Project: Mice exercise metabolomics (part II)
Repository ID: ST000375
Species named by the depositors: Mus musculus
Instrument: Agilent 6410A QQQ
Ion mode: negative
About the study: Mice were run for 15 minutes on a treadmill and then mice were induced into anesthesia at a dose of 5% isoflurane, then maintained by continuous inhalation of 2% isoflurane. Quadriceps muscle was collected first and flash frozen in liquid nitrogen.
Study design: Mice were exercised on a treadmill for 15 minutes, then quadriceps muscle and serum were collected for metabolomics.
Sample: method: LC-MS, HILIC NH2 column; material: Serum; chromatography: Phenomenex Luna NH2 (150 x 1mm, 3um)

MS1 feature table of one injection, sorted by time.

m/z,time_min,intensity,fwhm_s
767.540,3.27,1.5e3,21
641.462,3.27,1.4e3,14
271.076,3.27,9.8e2,11
425.361,3.27,9.4e2,10
158.122,3.27,8.2e2,7
509.218,3.29,1.8e3,8
282.039,3.29,9.7e2,6
394.975,3.29,9.5e2,44
385.138,3.29,8.9e2,4
136.071,3.29,8.3e2,21
816.546,3.30,2.3e3,23
134.895,3.30,1.9e3,24
218.037,3.30,1.2e3,6
143.042,3.30,1.0e3,23
219.047,3.30,8.2e2,12
258.075,3.32,2.5e3,29
176.046,3.32,2.2e3,82
818.567,3.32,2.0e3,24
222.099,3.32,1.6e3,38
180.990,3.32,1.4e3,24
330.977,3.32,1.3e3,6
353.341,3.32,1.3e3,10
368.360,3.32,1.1e3,12
278.056,3.32,9.7e2,25
867.568,3.34,1.2e3,16
399.121,3.34,1.1e3,13
383.143,3.35,2.4e3,10
494.969,3.35,1.1e3,40
160.842,3.35,8.5e2,27
249.033,3.37,2.7e3,35
365.342,3.37,1.7e3,10
248.043,3.37,8.1e2,23
367.106,3.39,2.8e3,14
339.325,3.39,2.7e3,12
130.993,3.39,1.7e3,39
151.061,3.39,1.2e3,51
274.055,3.39,1.1e3,27
184.017,3.39,1.1e3,9
199.805,3.39,9.9e2,37
353.199,3.39,9.3e2,9
794.950,3.39,9.2e2,40
344.978,3.39,8.5e2,13
314.167,3.40,1.8e3,14
272.058,3.40,1.3e3,12
397.333,3.40,1.1e3,15
260.072,3.40,8.7e2,26
390.268,3.42,3.4e3,12
555.239,3.42,3.0e3,10
369.126,3.42,2.6e3,10
527.393,3.42,1.9e3,12
563.369,3.42,1.3e3,12
136.892,3.42,1.0e3,8
278.051,3.42,8.5e2,7
280.983,3.44,1.4e3,22
388.252,3.45,1.4e3,11
225.076,3.45,8.7e2,9
383.319,3.45,8.7e2,10
312.293,3.47,2.1e3,9
219.043,3.47,1.1e3,15
341.269,3.47,8.6e2,9
417.074,3.47,8.3e2,24
242.079,3.49,1.5e3,23
275.170,3.49,1.3e3,12
355.113,3.49,8.7e2,14
165.077,3.50,1.7e3,48
275.167,3.50,1.2e3,13
535.340,3.52,2.3e3,12
967.516,3.52,2.1e3,19
330.980,3.52,1.2e3,15
335.296,3.54,9.9e2,9
386.237,3.54,8.1e2,15
323.295,3.54,8.1e2,8
193.059,3.55,2.3e3,19
362.238,3.55,1.6e3,14
323.173,3.55,1.5e3,13
525.379,3.55,1.3e3,11
357.280,3.57,2.2e3,10
335.293,3.57,1.0e3,13
225.082,3.57,1.0e3,39
219.046,3.57,8.7e2,9
333.278,3.59,2.6e3,12
983.483,3.59,1.0e3,18
969.519,3.60,1.6e3,20
141.017,3.60,1.6e3,60
923.560,3.60,1.1e3,20
960.486,3.60,1.1e3,33
134.048,3.62,1.9e3,20
71.015,3.62,1.5e3,40
313.239,3.62,1.2e3,9
283.141,3.62,8.7e2,6
367.231,3.64,1.7e3,15
985.488,3.64,1.0e3,23
900.569,3.65,2.0e3,20
285.102,3.67,3.6e3,177
366.218,3.67,1.6e3,13
485.347,3.67,1.6e3,16
309.156,3.67,1.1e3,6
388.823,3.69,8.4e2,22
899.565,3.70,3.1e3,21
507.300,3.70,1.8e3,13
